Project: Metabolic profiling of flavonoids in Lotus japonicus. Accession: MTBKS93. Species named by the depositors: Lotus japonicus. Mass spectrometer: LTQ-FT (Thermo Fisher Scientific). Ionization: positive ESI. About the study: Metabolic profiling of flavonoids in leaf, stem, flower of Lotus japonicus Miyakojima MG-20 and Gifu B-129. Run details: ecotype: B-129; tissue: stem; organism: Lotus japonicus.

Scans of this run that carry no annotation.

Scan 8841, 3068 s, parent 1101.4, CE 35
1084.6 84
1083.6 243
1044.5 40
1043.4 394
892.4 122
891.5 70
859.4 42
834.4 43
745.3 35
666.3 153
665.3 999
648.4 52
647.3 221
632.4 43
607.3 82
486.3 98
485.3 118
339.2 48

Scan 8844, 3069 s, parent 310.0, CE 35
283.0 103
282.0 999
281.1 123
268.9 71
267.9 655
267.1 159
247.1 185
246.0 649
245.0 247
244.0 378
235.0 57
210.1 64
209.2 75
208.2 74
204.1 188
203.3 68
202.1 128
177.1 127

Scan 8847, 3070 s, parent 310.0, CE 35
283.1 96
282.0 999
281.1 120
280.0 345
268.0 560
267.1 93
266.0 141
247.1 154
246.1 638
245.1 243
244.1 646
210.2 52
209.2 118
208.1 76
204.0 200
202.0 234
177.1 57
175.0 80

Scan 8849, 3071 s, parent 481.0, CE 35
458.6 25
457.7 136
457.0 68
441.0 146
440.0 999
439.2 180
438.0 24

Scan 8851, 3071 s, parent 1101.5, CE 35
1084.6 89
1083.6 198
1044.4 110
1043.3 331
892.4 116
891.4 49
859.2 49
834.4 52
745.5 56
666.3 246
665.3 999
648.4 71
647.3 185
607.3 85
504.2 43
486.2 92
485.2 119
339.2 52

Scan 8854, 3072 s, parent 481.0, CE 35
457.5 172
456.4 33
441.0 157
440.0 999
439.0 130
438.0 43

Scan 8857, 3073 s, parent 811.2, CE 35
801.8 58
793.6 88
788.6 124
787.8 106
737.5 205
736.6 999
728.6 28
727.7 31
723.1 69
722.4 57
681.5 26
680.6 247
679.9 271
666.1 104
456.2 22
438.0 57
308.3 25

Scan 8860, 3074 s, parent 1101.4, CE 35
1084.7 47
1083.7 281
1044.3 85
1043.4 486
1022.1 64
892.4 120
874.3 70
666.4 255
665.3 999
664.6 69
647.2 84
607.3 113
598.4 49
536.3 60
504.2 58
486.2 140
485.1 95
339.3 71

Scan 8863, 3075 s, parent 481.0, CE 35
457.4 208
441.0 177
440.0 999
439.2 207
437.9 37

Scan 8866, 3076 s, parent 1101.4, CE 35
1084.6 141
1083.6 211
1044.5 112
1043.4 294
893.4 45
892.3 123
891.1 36
834.3 50
666.3 237
665.3 999
648.4 79
647.3 175
632.4 65
607.4 110
504.3 48
486.3 113
485.3 121
339.2 61

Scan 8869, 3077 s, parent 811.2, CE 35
801.8 63
793.6 63
789.0 35
788.1 200
737.6 214
736.6 999
727.9 30
723.3 52
722.5 61
681.0 122
680.1 396
666.3 105
538.3 23
438.0 54

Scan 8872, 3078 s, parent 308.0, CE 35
281.1 121
280.0 990
266.9 90
265.9 682
245.0 245
244.0 999
237.9 28
223.1 28
216.1 26
209.2 98
208.2 93
203.1 28
202.0 322
180.2 57
175.0 105

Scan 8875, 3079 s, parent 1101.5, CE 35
1084.6 78
1083.6 234
1043.4 377
892.4 126
891.6 65
859.5 41
834.3 45
745.3 47
666.3 112
665.3 999
648.3 37
647.3 228
632.4 45
607.3 89
504.3 40
486.3 81
485.4 120
339.3 51

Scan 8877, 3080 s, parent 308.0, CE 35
281.9 52
281.0 127
280.0 883
268.0 41
267.0 129
265.9 562
246.2 27
245.2 309
244.0 999
238.0 31
223.1 25
216.1 42
209.1 111
208.2 92
202.9 39
202.0 343
180.1 36
175.0 134

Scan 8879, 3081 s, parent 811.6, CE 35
802.5 47
801.7 112
793.4 56
789.2 66
788.1 161
737.5 296
736.5 999
723.6 25
722.6 107
681.6 33
680.5 255
679.9 195
667.0 23
666.0 80
626.5 21
456.3 22
438.0 80
308.4 23

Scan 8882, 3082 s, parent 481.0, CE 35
457.6 176
456.7 34
455.7 53
441.0 174
440.0 999
439.4 261
438.0 333

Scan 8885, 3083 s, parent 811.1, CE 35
801.7 52
793.6 59
792.9 26
789.0 23
788.2 178
738.5 21
737.5 307
736.5 999
728.4 25
727.6 31
723.5 38
722.7 98
681.0 107
680.1 453
666.5 54
665.8 43
438.0 69
308.1 23

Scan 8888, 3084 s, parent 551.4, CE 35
542.4 62
536.3 27
500.0 49
495.0 362
485.5 45
470.1 29
468.8 36
462.1 32
438.3 224
412.3 40
389.8 80
325.3 183
324.2 999
243.1 46
211.2 99
210.2 124
185.2 41
183.2 32

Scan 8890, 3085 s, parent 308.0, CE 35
281.0 90
280.0 984
267.0 56
266.0 581
245.1 239
244.1 999
238.2 31
223.0 26
216.1 26
209.1 110
208.1 81
203.0 26
202.0 326
180.1 35
175.0 105

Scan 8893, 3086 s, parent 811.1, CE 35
801.7 43
794.1 24
793.2 62
788.5 116
787.9 94
737.5 176
736.6 999
727.7 39
723.1 66
722.4 56
681.0 118
680.1 437
667.0 29
666.1 105
456.0 25
438.0 48
308.3 24

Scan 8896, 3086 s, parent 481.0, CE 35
457.7 133
457.1 38
441.0 147
440.0 999
439.0 115
438.2 25

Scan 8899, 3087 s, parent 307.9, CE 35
281.0 104
280.0 999
266.9 48
265.9 590
246.1 21
245.1 246
244.1 996
238.1 38
216.1 27
209.1 119
208.1 77
203.1 27
202.1 347
180.1 39
175.0 112

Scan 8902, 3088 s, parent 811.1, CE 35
801.7 46
794.1 35
793.2 60
788.6 105
787.9 110
737.5 179
736.6 999
728.5 22
727.7 36
723.0 68
722.4 56
681.1 102
680.1 442
666.1 97
538.3 23
456.3 21
438.0 70
308.1 28

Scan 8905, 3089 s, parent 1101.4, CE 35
1084.6 106
1083.5 160
1044.4 164
1043.4 256
893.6 60
892.3 105
875.4 58
745.3 120
666.2 283
665.3 999
648.3 64
647.3 229
632.3 68
607.3 62
598.3 54
504.3 121
486.4 107
485.5 111

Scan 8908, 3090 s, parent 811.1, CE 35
801.7 163
794.0 94
793.2 132
789.0 72
788.2 310
738.1 128
737.0 959
736.3 999
728.1 43
727.4 40
723.7 52
722.6 183
681.5 49
680.6 347
679.9 439
666.5 109
665.8 119
438.1 113

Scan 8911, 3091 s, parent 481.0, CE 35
458.7 21
457.6 161
456.7 42
441.0 169
440.1 999
439.3 211
438.1 122

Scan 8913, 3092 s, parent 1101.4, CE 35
1084.7 77
1083.6 242
1043.4 369
892.4 135
891.5 66
859.3 41
834.4 54
745.3 37
666.2 125
665.3 999
648.3 40
647.3 201
632.3 48
607.3 94
504.4 40
486.3 93
485.3 115
339.2 41

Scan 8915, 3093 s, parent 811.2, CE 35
801.8 61
794.0 36
793.2 81
789.0 44
788.2 157
737.5 181
736.6 999
728.5 23
727.7 28
723.1 85
722.4 55
681.5 41
680.5 267
679.8 251
666.4 86
665.8 44
438.1 73
308.4 30

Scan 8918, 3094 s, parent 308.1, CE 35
282.0 165
281.1 83
280.0 824
268.0 52
266.8 88
265.9 561
246.0 130
245.0 238
244.0 999
237.9 33
210.1 28
209.1 66
208.1 110
204.0 30
202.9 39
202.0 282
180.1 36
175.0 84

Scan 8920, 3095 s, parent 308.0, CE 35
281.1 136
280.0 999
266.9 142
265.9 657
245.1 244
244.0 971
238.0 27
223.0 37
216.1 33
209.2 94
208.0 94
202.0 294
180.1 31
175.0 98

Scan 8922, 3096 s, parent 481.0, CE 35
458.6 24
457.5 161
456.7 38
455.6 20
441.0 154
440.0 999
439.2 197
438.0 97

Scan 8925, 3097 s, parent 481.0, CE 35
457.6 152
456.7 34
440.9 175
440.0 999
439.0 116
438.0 44

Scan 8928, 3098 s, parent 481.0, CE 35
458.7 21
457.6 147
456.7 54
455.6 25
441.0 158
440.0 999
439.0 112
438.0 100

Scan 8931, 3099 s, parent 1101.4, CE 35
1084.6 90
1083.6 218
1043.4 373
988.5 30
892.4 145
891.5 65
834.3 40
745.4 38
666.3 139
665.3 999
648.4 52
647.3 219
632.4 42
607.3 94
504.2 47
486.3 94
485.3 123
339.3 47

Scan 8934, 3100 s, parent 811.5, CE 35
801.8 183
795.7 42
793.5 53
788.5 85
787.7 64
737.5 185
736.6 999
727.8 65
723.3 30
722.5 23
681.1 98
680.0 329
666.3 79
538.2 27
437.9 70
308.3 30

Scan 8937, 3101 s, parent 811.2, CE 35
801.8 56
794.1 45
793.2 63
789.0 35
788.1 158
737.5 177
736.6 999
727.7 49
723.7 29
722.5 76
681.7 27
680.9 74
680.1 414
666.0 103
439.2 24
438.0 43
308.3 37

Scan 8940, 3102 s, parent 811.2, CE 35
801.7 110
794.0 59
793.2 84
789.1 93
788.1 338
738.2 96
737.0 999
736.4 984
728.5 52
727.7 60
722.6 253
681.8 42
681.0 109
680.1 748
666.0 135
456.2 59
438.1 139
308.2 41

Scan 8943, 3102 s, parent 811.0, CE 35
801.8 98
794.5 40
793.6 120
788.9 69
788.1 283
738.1 142
737.0 999
736.4 945
728.1 66
723.6 42
722.6 181
681.0 185
680.1 779
667.1 48
666.4 64
665.7 103
456.3 47
438.0 75

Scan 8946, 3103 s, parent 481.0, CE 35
457.6 135
456.8 50
455.6 66
441.0 147
440.0 999
439.0 122
438.0 439

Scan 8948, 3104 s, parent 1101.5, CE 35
1084.7 70
1083.5 229
1043.4 368
892.4 123
891.5 65
859.3 41
834.3 43
745.3 33
666.3 93
665.3 999
648.3 42
647.3 208
632.4 44
607.3 78
504.3 38
486.3 90
485.3 131
339.2 50

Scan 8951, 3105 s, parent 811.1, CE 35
801.7 114
794.3 52
793.2 110
789.0 59
788.1 217
738.1 67
737.0 993
736.4 999
722.6 220
681.6 35
680.6 427
679.9 270
666.4 78
665.7 47
555.4 46
456.2 40
438.0 60
308.2 91

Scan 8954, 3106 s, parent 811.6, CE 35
801.9 172
793.3 48
789.1 60
788.1 180
737.5 205
736.6 999
728.5 22
727.6 34
723.4 26
722.6 96
681.0 124
680.0 418
666.1 96
456.3 24
438.0 71

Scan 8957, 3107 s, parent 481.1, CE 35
458.6 28
457.7 147
457.0 42
441.1 149
440.0 999
439.1 111
438.2 33

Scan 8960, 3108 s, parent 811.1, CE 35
801.7 72
793.9 37
793.2 104
789.1 53
788.1 241
738.0 69
737.1 743
736.5 999
728.6 36
727.7 63
722.7 180
680.7 394
679.9 378
666.6 86
665.9 100
456.3 33
438.1 53
308.2 41

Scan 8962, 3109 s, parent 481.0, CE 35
457.6 125
456.8 51
455.6 66
441.0 129
440.0 999
439.2 164
438.1 503

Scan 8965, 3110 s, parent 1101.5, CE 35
1084.7 98
1083.5 197
1044.4 138
1043.4 381
988.4 48
892.3 120
891.4 53
745.3 53
666.3 302
665.2 999
648.3 70
647.3 260
632.4 52
607.3 89
504.3 50
486.2 97
485.3 107
339.1 60

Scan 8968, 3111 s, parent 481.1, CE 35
458.4 26
457.5 164
456.6 44
441.1 139
440.0 999
439.2 224

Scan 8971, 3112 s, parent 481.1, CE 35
458.8 27
457.7 138
456.8 59
441.0 154
440.0 999
439.2 180
438.1 22

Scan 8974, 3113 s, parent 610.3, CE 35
593.2 32
592.3 44
578.3 61
577.3 219
450.4 47
449.3 222
448.3 999
437.2 37
436.0 136
413.4 41
398.4 250
397.2 989
368.2 139
366.2 29
365.3 120
333.3 27
236.2 66
195.0 151

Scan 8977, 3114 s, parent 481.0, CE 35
457.5 141
456.8 48
455.6 59
441.0 147
440.0 999
439.2 172
438.1 430

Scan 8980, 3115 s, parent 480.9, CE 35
457.7 87
457.0 76
455.7 30
441.0 163
440.0 999
439.2 171
438.0 209

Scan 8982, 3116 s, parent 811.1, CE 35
802.5 43
801.7 96
794.4 32
793.5 115
789.0 76
788.0 339
738.6 42
737.9 95
737.0 919
736.4 999
722.7 212
681.1 129
680.1 880
666.0 210
555.2 31
439.3 34
438.0 115
308.2 38

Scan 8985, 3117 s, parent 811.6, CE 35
802.1 122
801.4 38
793.7 27
792.9 35
789.4 30
788.4 144
787.8 72
737.5 262
736.6 999
728.4 29
722.6 132
681.0 89
680.1 450
666.7 30
666.0 96
456.1 40
438.1 62
308.3 33

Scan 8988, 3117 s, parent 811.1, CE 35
801.7 93
794.2 63
793.2 104
789.0 120
788.0 190
738.0 125
737.0 961
736.3 999
728.4 72
727.6 86
723.5 65
722.6 178
681.2 110
680.1 819
667.2 39
666.2 180
456.1 58
438.0 82

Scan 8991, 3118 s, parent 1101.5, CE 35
1084.6 128
1083.6 226
1044.5 101
1043.3 382
892.4 168
891.4 37
859.4 40
842.4 37
834.4 45
666.4 316
665.3 999
648.4 71
647.3 228
632.2 53
607.4 107
486.3 107
485.3 88
339.3 47

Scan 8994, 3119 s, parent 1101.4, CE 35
1084.8 108
1083.7 468
1083.0 202
1044.4 96
1043.5 240
971.4 135
892.2 214
859.5 131
842.6 159
834.2 68
745.5 92
666.4 349
665.2 999
647.4 514
607.2 277
486.3 218
485.4 177
391.3 145

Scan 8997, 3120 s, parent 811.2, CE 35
801.7 90
793.5 135
789.5 50
788.6 178
787.8 151
737.1 999
736.3 932
728.7 45
728.0 37
722.7 141
681.0 160
680.1 613
667.1 37
666.0 147
555.3 35
456.1 31
438.1 85
308.3 48

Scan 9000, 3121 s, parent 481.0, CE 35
458.7 26
457.6 131
456.7 45
441.0 177
440.0 999
439.1 126
438.0 65

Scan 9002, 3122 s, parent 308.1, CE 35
282.0 199
281.0 89
280.0 999
268.1 56
266.9 152
265.9 571
247.2 37
246.1 183
245.1 258
244.0 927
238.1 41
209.1 105
208.1 87
204.1 48
202.9 37
202.0 310
180.0 42
175.1 92

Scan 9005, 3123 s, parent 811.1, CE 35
801.7 52
793.4 83
788.5 116
787.8 84
737.6 200
736.6 999
727.7 56
723.8 21
722.8 95
681.0 85
680.0 422
666.1 105
456.1 26
438.0 59
308.3 27
